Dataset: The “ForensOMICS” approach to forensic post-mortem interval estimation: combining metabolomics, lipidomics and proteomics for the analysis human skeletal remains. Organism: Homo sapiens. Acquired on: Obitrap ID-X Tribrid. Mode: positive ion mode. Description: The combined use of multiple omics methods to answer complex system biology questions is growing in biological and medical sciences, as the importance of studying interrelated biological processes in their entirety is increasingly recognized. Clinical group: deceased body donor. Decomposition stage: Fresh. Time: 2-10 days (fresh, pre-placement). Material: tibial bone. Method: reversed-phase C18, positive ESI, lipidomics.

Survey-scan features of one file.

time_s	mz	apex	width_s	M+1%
40	837.090	6.8e5	2	-
40	627.436	6.8e5	5	-
40	651.484	6.7e5	2	-
40	408.369	6.7e5	8	-
40	761.548	6.6e5	4	-
40	629.469	6.4e5	5	54
40	594.947	6.3e5	14	-
40	909.622	6.2e5	4	63
40	621.895	6.2e5	2	-
40	656.453	6.2e5	2	-
40	673.496	6.1e5	19	-
40	776.573	6.1e5	17	-
40	687.934	6.0e5	16	-
40	684.562	6.0e5	14	50
40	967.664	5.8e5	2	82
40	783.562	5.8e5	4	-
40	666.466	5.7e5	2	-
51	1036.771	1.4e6	5	-
51	860.666	1.2e6	9	53
51	924.139	1.2e6	2	17
51	858.601	1.2e6	7	-
51	1124.823	1.1e6	5	-
51	793.064	1.1e6	2	-
51	568.735	9.7e5	3	-
51	1052.766	7.9e5	5	-
51	993.748	7.7e5	5	-
51	888.111	7.6e5	2	-
51	728.588	6.5e5	38	-
51	1009.743	5.8e5	3	-
51	921.692	5.7e5	2	-
57	687.432	7.1e5	4	-
58	902.627	6.8e5	3	-
63	528.406	8.6e5	3	-
63	822.573	7.8e5	9	-
63	596.378	6.2e5	2	-
63	567.027	5.9e5	9	-
65	519.711	6.1e5	8	-
67	665.419	8.8e5	4	-
67	651.456	7.1e5	3	-
67	552.352	6.4e5	4	-
67	637.114	5.8e5	4	-
90	596.378	7.1e5	9	-
90	640.404	5.8e5	2	75
90	1096.790	5.7e5	7	-
91	493.651	1.1e6	5	-
91	581.702	9.9e5	5	104
91	625.729	6.2e5	6	-
91	611.053	6.0e5	8	106
92	731.458	1.7e6	6	74
92	508.325	1.6e6	3	56
92	537.676	1.4e6	6	-
92	523.001	1.2e6	6	82
92	552.352	1.2e6	7	92
92	819.510	8.4e5	11	-
92	567.362	7.8e5	7	-
92	938.486	7.5e5	5	-
92	1041.542	5.8e5	4	-
92	760.461	5.7e5	5	-
93	709.445	1.3e6	7	91
93	643.405	1.2e6	7	89
93	687.431	1.1e6	4	80
93	753.471	1.0e6	7	85
93	694.421	1.8e6	6	62
93	716.435	1.6e6	5	50
93	738.448	1.6e6	4	-
93	665.419	1.4e6	7	67
93	775.484	1.1e6	6	83
93	1036.770	1.1e6	11	-
93	797.497	8.4e5	6	95
93	1140.818	7.7e5	4	-
93	1169.850	7.4e5	3	-
93	1081.800	7.3e5	11	-
94	650.395	2.1e6	7	57
94	672.409	2.0e6	6	53
94	606.369	1.9e6	6	53
94	584.356	1.5e6	6	50
94	621.393	1.4e6	6	70
94	538.011	7.7e5	7	-
94	562.844	7.1e5	6	-
94	820.011	6.7e5	7	-
94	960.491	5.7e5	3	-
94	577.366	9.5e5	7	59
94	540.330	8.4e5	7	-
94	493.985	8.3e5	7	-
94	841.523	6.1e5	6	112
95	599.380	8.7e5	9	85
95	555.353	7.6e5	7	58
95	511.327	6.5e5	9	75
95	628.382	1.8e6	7	82
95	801.427	6.3e5	4	-
96	533.341	9.9e5	7	-
96	445.288	8.4e5	5	-
96	478.975	8.1e5	6	64
96	828.515	6.8e5	6	-
96	821.569	6.4e5	3	-
96	637.331	6.2e5	5	-
96	781.460	6.1e5	4	-
96	742.905	6.0e5	3	-
96	540.832	5.9e5	5	-
97	784.488	1.4e6	6	46
97	692.373	7.6e5	7	-
97	905.451	6.7e5	7	-
97	678.357	6.1e5	5	-
97	785.411	5.7e5	4	-
97	736.432	1.7e6	5	51
97	562.342	1.2e6	7	-
97	595.322	9.0e5	3	-
97	824.483	7.8e5	4	-
97	629.338	7.1e5	8	-
97	749.395	6.9e5	4	-
97	666.361	6.9e5	3	-
97	714.360	6.7e5	10	-
97	509.235	6.3e5	5	-
97	606.324	5.9e5	8	-
97	623.316	5.7e5	8	-
98	692.406	2.7e6	5	30
98	648.380	2.4e6	6	38
98	604.353	2.4e6	5	-
98	742.387	8.2e5	5	-
98	370.736	8.2e5	3	-
98	722.384	8.1e5	7	67
98	496.288	7.5e5	6	-
98	651.348	7.0e5	7	57
98	737.397	5.8e5	4	-
98	467.301	1.1e6	7	-
98	732.368	6.3e5	3	-
98	566.292	5.8e5	4	-
98	537.267	5.7e5	5	-
99	780.458	1.1e6	6	-
99	467.262	1.1e6	6	-
99	534.348	9.7e5	6	-
99	423.275	8.2e5	6	-
99	477.245	8.2e5	5	-
99	741.467	7.5e5	5	-
99	552.315	7.3e5	3	-
99	472.275	7.2e5	3	-
99	580.309	6.4e5	7	-
99	524.283	6.1e5	5	-
99	550.299	6.1e5	5	-
99	659.314	6.1e5	4	-
99	453.282	6.1e5	6	-
99	455.262	6.0e5	5	-
99	392.191	6.0e5	5	-
99	720.367	5.9e5	7	-
99	510.268	5.7e5	5	-
99	569.314	2.6e6	4	-
99	446.296	2.4e6	7	-
99	371.228	2.3e6	5	-
99	560.327	2.2e6	4	-
99	613.340	2.2e6	2	-
99	608.365	2.1e6	7	-
99	657.367	2.0e6	2	31
99	525.269	1.9e6	3	-
99	516.301	1.4e6	5	-
99	489.244	1.3e6	5	-
99	415.254	1.2e6	3	-
99	701.392	1.2e6	2	-
99	659.349	1.1e6	3	-
99	697.362	1.1e6	5	-
99	578.373	1.0e6	4	-
99	424.219	9.5e5	5	-
99	518.271	9.0e5	6	-
99	538.299	8.9e5	5	-
99	382.209	8.7e5	5	-
99	517.239	8.5e5	6	-
99	602.291	8.5e5	3	-
99	441.246	8.4e5	4	-
99	578.293	8.1e5	5	-
99	680.374	8.0e5	5	-
99	609.306	7.8e5	5	-
99	546.265	7.7e5	5	-
99	425.251	7.5e5	5	-
99	653.333	7.3e5	5	-
99	560.280	7.3e5	5	-
99	370.209	7.3e5	5	-
99	378.212	6.9e5	6	-
99	418.207	6.9e5	5	-
99	461.213	6.8e5	3	-
99	467.225	6.7e5	4	-
99	503.260	6.6e5	6	-
99	622.399	6.6e5	6	-
99	605.357	6.1e5	6	-
99	354.214	6.1e5	5	-
99	453.246	6.0e5	4	-
99	519.254	6.0e5	5	-
99	440.250	5.9e5	5	-
99	491.224	5.9e5	3	-
99	475.228	5.8e5	5	-
99	389.180	5.7e5	5	-
100	376.196	9.2e5	4	-
100	495.257	7.5e5	5	-
100	406.207	5.9e5	5	-
101	481.243	2.0e6	4	28
101	437.218	1.6e6	6	-
101	490.322	1.3e6	7	-
101	367.198	7.7e5	5	-
101	447.234	6.8e5	7	-
101	491.260	5.8e5	3	-
101	402.270	2.2e6	7	-
101	393.192	1.7e6	6	-
101	397.225	8.9e5	7	-
101	396.224	8.7e5	6	-
101	475.265	8.0e5	7	-
101	505.210	7.7e5	4	-
101	412.219	7.2e5	6	-
101	509.271	7.0e5	6	-
101	517.275	7.0e5	3	-
101	436.218	6.1e5	3	-
101	395.192	6.0e5	6	-
102	358.244	1.9e6	6	-
102	353.199	1.4e6	6	-
102	453.344	9.4e5	5	-
102	434.238	6.4e5	6	-
102	420.223	6.1e5	5	-
102	363.201	8.5e5	6	-
102	397.208	7.9e5	6	-
102	667.915	5.7e5	3	-
103	355.198	7.3e5	8	-
103	623.388	9.3e5	6	60
104	535.335	1.6e6	6	54
105	388.237	2.7e6	6	25
105	574.379	2.5e6	3	33
105	447.257	2.2e6	2	14
105	920.557	2.2e6	6	58
105	403.231	2.1e6	2	-
105	557.348	2.0e6	6	57
105	964.582	1.8e6	2	48
105	513.322	1.7e6	6	52
105	463.231	1.7e6	3	-
105	601.374	1.7e6	4	57
105	1008.609	1.7e6	2	43
105	579.361	1.6e6	5	44
105	372.260	1.5e6	4	32
105	491.309	1.5e6	6	64
105	433.266	1.5e6	6	-
105	507.257	1.5e6	2	-
105	1052.635	1.4e6	3	55
105	491.283	1.4e6	3	-
105	618.405	1.2e6	5	-
105	416.286	1.2e6	5	-
105	1124.823	1.2e6	9	-
105	419.205	1.1e6	2	-
105	535.309	1.0e6	5	-
105	874.055	9.8e5	2	-
105	645.401	8.8e5	7	-
105	518.336	8.7e5	6	-
105	1096.660	8.4e5	3	-
105	551.283	7.2e5	6	-
105	460.312	6.9e5	6	-
105	377.217	6.2e5	5	-
105	372.243	6.0e5	4	-
105	776.572	6.0e5	2	-
105	753.471	5.9e5	2	-
105	754.472	5.7e5	5	-
106	469.296	1.2e6	7	49
107	653.404	9.9e5	6	69
107	901.623	9.5e5	3	101
107	474.310	8.2e5	7	-
107	359.205	7.8e5	6	-
107	876.531	2.1e6	8	52
108	719.968	3.0e6	8	-
108	763.993	2.9e6	8	-
108	788.479	2.7e6	6	36
108	832.505	2.6e6	6	41
108	808.019	2.5e6	7	15
108	744.453	2.3e6	7	-
108	636.380	1.4e6	6	46
108	786.508	1.4e6	8	51
108	631.894	1.1e6	6	48
108	680.407	9.7e5	5	31
108	873.555	9.1e5	13	49
108	701.430	8.0e5	7	-
108	1125.826	6.5e5	10	-
108	430.283	6.4e5	6	-
108	1156.697	6.2e5	5	-
108	443.233	6.1e5	7	-
108	1113.674	5.7e5	7	-
109	587.366	1.6e6	8	70
109	609.379	1.6e6	6	60
109	851.542	1.3e6	6	75
109	1068.646	1.0e6	7	-
110	548.328	2.8e6	8	32
110	807.517	2.4e6	7	43
110	592.354	2.1e6	6	37
110	700.427	2.1e6	7	-
110	829.530	1.8e6	7	97
110	565.353	1.7e6	8	35
110	656.401	1.6e6	7	31
110	764.494	1.4e6	7	-
110	612.374	1.1e6	6	38
110	745.457	1.1e6	6	-
110	654.430	8.1e5	8	-
110	568.348	5.9e5	8	-
111	504.302	3.1e6	7	29
111	1024.619	1.3e6	8	54
111	631.392	1.1e6	7	-
111	1168.849	9.8e5	8	84
111	1112.671	8.8e5	6	-
111	683.424	8.1e5	10	-
111	461.278	7.7e5	8	-
111	509.257	7.0e5	4	-
111	553.284	6.8e5	6	-
111	949.722	6.7e5	6	-
111	536.335	6.6e5	11	51
111	588.371	6.3e5	6	-
111	866.097	6.3e5	7	144
111	1008.739	6.1e5	11	-
111	442.337	5.9e5	27	-
111	521.327	1.8e6	7	-
111	742.482	1.4e6	9	-
111	565.855	1.2e6	8	51
111	822.576	1.1e6	8	34
111	549.062	8.9e5	2	-
111	523.001	6.8e5	3	-
111	800.560	6.6e5	5	-
112	543.340	1.8e6	7	82
112	980.593	1.3e6	9	64
112	441.330	7.0e5	10	-
112	409.257	5.9e5	6	-
113	521.829	1.3e6	7	40
113	460.276	2.6e6	7	-
113	653.427	2.5e6	9	67
113	675.941	2.3e6	8	-
113	631.414	2.2e6	8	83
113	499.314	1.8e6	6	44
113	609.400	1.6e6	6	47
113	471.340	8.3e5	3	-
113	469.361	8.0e5	9	-
113	493.354	6.7e5	7	45
113	477.301	6.4e5	5	91
113	510.034	6.3e5	10	52
113	357.147	6.2e5	8	-
114	416.250	1.0e6	7	-
114	676.442	9.1e5	9	-
114	587.388	7.8e5	7	-
114	444.280	6.4e5	5	-
114	432.332	6.2e5	6	-
114	463.343	5.8e5	11	61
114	683.925	5.7e5	8	-
115	565.374	6.1e5	7	-
116	734.524	2.7e6	9	28
116	892.541	2.5e6	6	60
116	936.567	2.1e6	8	54
116	793.570	1.0e6	6	-
116	924.642	8.0e5	7	-
116	812.503	7.7e5	6	57
116	661.411	6.9e5	8	101
116	421.224	5.8e5	6	-
116	680.425	2.8e6	6	39
116	724.451	2.5e6	7	34
116	836.591	2.1e6	2	31
116	504.321	1.9e6	6	-
116	778.550	1.6e6	12	52
116	768.477	1.5e6	6	43
116	880.616	1.4e6	7	34
116	612.414	1.2e6	6	88
116	473.345	1.2e6	6	-
116	533.383	1.1e6	5	-
116	617.385	1.1e6	7	54
116	948.718	1.0e6	4	-
116	639.398	9.9e5	7	68
116	732.547	9.8e5	14	-
116	595.873	9.4e5	6	-
116	992.745	9.1e5	7	-
116	1140.818	7.6e5	7	-
116	1128.682	7.6e5	5	65
116	876.661	6.7e5	3	-
116	1172.707	6.6e5	6	-
116	728.588	6.3e5	17	-
116	489.358	6.3e5	6	-
116	1169.852	6.2e5	6	-
116	1118.739	5.9e5	6	-
116	1037.773	5.9e5	4	-
117	534.356	9.2e5	5	-
117	510.308	6.7e5	6	-
117	578.381	5.7e5	3	-
117	380.338	2.9e6	6	20
117	532.351	1.4e6	6	-
117	488.326	1.4e6	6	-
117	534.387	8.8e5	6	-
117	449.327	8.4e5	9	-
117	597.751	8.1e5	6	-
117	416.268	6.0e5	6	-
118	636.399	2.3e6	6	40
118	429.319	2.2e6	6	19
118	592.372	2.0e6	6	29
118	573.358	1.9e6	5	53
118	364.343	1.9e6	6	-
118	363.311	1.6e6	6	23
118	647.477	1.5e6	5	-
118	448.338	1.4e6	4	65
118	595.371	1.3e6	6	41
118	470.351	1.3e6	5	56
118	547.377	1.2e6	6	-
118	490.330	1.2e6	5	-
118	576.377	9.6e5	6	-
118	491.876	8.3e5	6	-
118	617.886	8.2e5	7	73
118	492.365	7.6e5	5	-
119	590.399	2.2e6	7	70
